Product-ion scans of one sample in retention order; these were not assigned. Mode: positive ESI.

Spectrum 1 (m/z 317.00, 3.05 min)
59.0301 5
73.0476 4
98.9836 100
174.9913 27
174.9967 15
176.9853 4
176.9880 12
215.0271 4
251.0071 4

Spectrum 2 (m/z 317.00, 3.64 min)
98.9816 14
98.9836 100
98.9856 39
98.9877 14
152.0603 11
174.9899 9
174.9912 14
174.9926 11
176.9879 9
176.9893 9
215.0255 7
215.0270 9
251.0474 7
251.0507 9

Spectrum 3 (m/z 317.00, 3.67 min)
59.0310 6
97.1025 5
98.9818 26
98.9838 100
98.9858 40
98.9879 16
174.9889 10
174.9903 11
174.9916 18
174.9930 21
174.9943 11
174.9957 10
176.9897 9
176.9910 11

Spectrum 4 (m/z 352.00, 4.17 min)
59.0309 100
73.0468 66
75.0266 16
87.0635 13
97.1003 18
99.0629 43
112.1109 21
311.3069 13
311.3159 13
336.1973 13
336.2067 15
341.0984 18
342.1451 21
342.1508 18

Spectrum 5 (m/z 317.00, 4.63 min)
56.0496 4
98.9837 100
105.0683 6
107.0851 6
116.1079 9
152.0616 7
174.9941 7
190.0872 7
201.0890 6
212.0345 6
256.0602 23
256.0635 33
256.1010 4
257.0687 6

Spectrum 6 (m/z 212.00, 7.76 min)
78.0466 32
91.0548 46
105.0077 51
133.0290 31
134.1494 58
135.0444 42
137.0643 56
162.0310 88
179.0330 36
190.0254 100
207.0274 63
207.0318 73
208.0344 74
208.0373 68

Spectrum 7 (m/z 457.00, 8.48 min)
114.0915 18
209.1633 18
322.2509 15
435.3229 19
435.3293 43
435.3336 41
435.3379 28
453.3298 21
453.3428 100
453.3493 63
453.3537 28
453.3580 20
454.3406 31
454.3537 22

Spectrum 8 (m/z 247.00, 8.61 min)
115.0537 46
119.0845 61
128.0625 47
172.0852 52
172.0865 86
172.0878 46
172.0892 49
198.0646 60
198.0660 84
198.0675 64
243.0844 60
243.0860 100
243.0876 49
243.0891 49

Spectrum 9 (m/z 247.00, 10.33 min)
55.0540 43
98.9837 60
105.0704 54
119.0845 61
129.0690 48
131.0847 69
133.1007 50
141.0688 47
145.0992 43
145.1004 100
145.1016 67
145.1041 43
159.1164 53
171.1160 44

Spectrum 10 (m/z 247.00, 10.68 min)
91.0538 56
98.9836 100
105.0693 72
119.0867 55
129.0690 42
131.0847 42
131.0870 50
133.1019 51
143.0842 42
145.0991 42
145.1003 45
145.1016 42
159.1151 47
174.0544 62

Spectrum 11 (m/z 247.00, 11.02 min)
91.0538 100
95.0858 48
98.9837 50
105.0693 46
117.0687 49
119.0857 75
121.0648 43
128.0602 79
129.0691 55
131.0848 52
133.1008 71
143.0843 56
145.1004 45
145.1017 48

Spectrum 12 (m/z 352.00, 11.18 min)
59.0309 100
59.0325 52
73.0459 44
73.0476 41
107.0861 56
119.0845 51
121.1006 42
131.0847 40
133.1007 48
135.0787 48
135.0811 48
159.1164 43
171.1159 43
171.1173 37

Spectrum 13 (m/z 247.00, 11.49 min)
91.0537 100
95.0857 57
98.9826 57
98.9846 79
105.0692 71
105.0713 64
119.0855 98
121.1006 87
131.0858 70
133.1018 84
143.0841 59
145.1015 70
145.1027 59
157.1006 64

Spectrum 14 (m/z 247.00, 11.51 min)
98.9846 58
105.0693 58
105.0714 43
117.0686 42
119.0856 100
128.0612 44
129.0701 48
133.1007 55
143.0854 45
145.1003 43
157.1019 47
159.1163 46
159.1176 40
159.1189 43

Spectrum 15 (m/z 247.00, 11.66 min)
91.0547 60
95.0857 49
98.9816 51
98.9836 100
105.0693 58
117.0687 52
119.0845 84
119.0867 73
128.0624 67
131.0847 59
133.1007 49
143.0854 58
147.1170 49
157.1019 49

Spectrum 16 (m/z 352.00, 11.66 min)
59.0301 80
59.0317 47
59.0489 100
119.0845 59
121.1007 42
131.0859 59
133.1007 41
133.1030 39
145.0991 48
145.1003 38
145.1016 46
159.1164 44
159.1177 40
173.0958 42

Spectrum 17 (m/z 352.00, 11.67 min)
59.0309 96
59.0474 58
59.0490 76
73.0468 100
119.0856 73
121.1007 83
123.0806 59
131.0836 56
131.0859 72
135.0800 59
145.1004 73
145.1016 85
159.1152 56
161.0958 58

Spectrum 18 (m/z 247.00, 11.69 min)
91.0548 46
95.0858 47
98.9837 100
98.9857 50
105.0693 52
119.0834 40
119.0856 68
131.0847 52
143.0854 72
145.0992 42
145.1016 50
145.1028 45
157.0994 49
159.1151 40

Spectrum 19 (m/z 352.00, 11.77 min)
59.0302 80
59.0325 68
59.0482 100
59.0498 49
73.0468 47
95.0858 49
119.0846 47
131.0848 52
135.0812 52
145.1005 50
145.1029 57
159.1165 61
159.1178 48
341.0911 47

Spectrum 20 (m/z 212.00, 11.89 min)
55.0548 47
67.0536 52
79.0532 54
79.0550 100
81.0692 51
91.0539 71
93.0698 50
95.0849 44
105.0694 53
119.0857 68
128.0602 47
207.0304 48
207.0319 49
207.0334 46

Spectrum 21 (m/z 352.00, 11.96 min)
59.0309 100
59.0490 90
73.0468 97
101.0604 67
107.0861 59
119.0845 65
119.0867 54
135.0799 57
145.1004 57
157.0994 58
157.1007 53
157.1020 66
161.0971 56
341.0946 53

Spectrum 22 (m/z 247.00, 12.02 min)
55.0540 37
91.0548 53
98.9827 40
98.9847 42
105.0693 49
117.0698 38
119.0857 100
121.1007 40
133.0996 51
133.1020 51
142.0778 38
143.0855 41
157.1008 40
159.1152 44

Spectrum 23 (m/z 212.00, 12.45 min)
55.0540 69
55.0555 45
67.0527 44
67.0544 59
69.0697 48
79.0550 51
81.0682 43
81.0700 67
91.0538 51
91.0558 46
93.0697 42
95.0838 44
95.0858 100
128.0613 60

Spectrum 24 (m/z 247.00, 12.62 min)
55.0540 51
57.0702 40
81.0699 46
95.0847 40
98.9836 100
98.9866 46
105.0692 39
119.0855 54
128.0612 46
129.0701 40
131.0858 52
145.1002 45
145.1015 49
147.1157 39

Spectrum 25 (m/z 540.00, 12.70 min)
133.0866 64
133.0996 77
147.1158 63
147.1183 70
149.0965 70
171.1160 69
175.1102 69
501.2558 73
501.2947 64
509.2423 100
517.2572 66
517.2827 62
527.2870 82
537.2806 68

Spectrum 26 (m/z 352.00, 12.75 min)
59.0310 100
59.0490 39
69.0697 38
73.0468 56
113.0584 38
113.0605 46
119.0857 52
121.1030 47
123.1169 34
133.0996 42
133.1020 47
143.0855 40
145.1017 40
157.1021 35

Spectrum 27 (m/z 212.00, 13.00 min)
55.0525 45
55.0540 69
67.0527 51
67.0544 76
69.0689 44
81.0691 100
93.0697 44
95.0838 60
95.0858 85
105.0694 50
109.1008 64
119.0846 69
119.0868 46
207.0318 43

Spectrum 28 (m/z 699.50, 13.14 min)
147.0428 27
147.0452 35
271.0575 33
271.0609 45
659.1588 25
659.1640 28
659.1692 25
659.1771 37
665.2876 23
667.3422 22
669.2811 22
677.1683 35
677.1790 100
677.1870 53

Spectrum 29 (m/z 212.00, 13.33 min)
55.0540 70
77.0383 43
79.0540 67
81.0690 43
91.0537 72
105.0693 49
115.0547 42
128.0612 100
128.0635 40
129.0678 54
141.0699 47
165.0701 45
191.0013 50
207.0316 47

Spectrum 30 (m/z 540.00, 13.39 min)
121.0995 47
135.0811 43
501.2488 45
509.2491 40
509.2675 82
509.2722 70
509.2791 45
511.2960 48
515.2631 41
527.2563 49
531.2307 46
531.2354 100
531.2448 80
537.2805 43

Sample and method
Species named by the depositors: Water
Sample: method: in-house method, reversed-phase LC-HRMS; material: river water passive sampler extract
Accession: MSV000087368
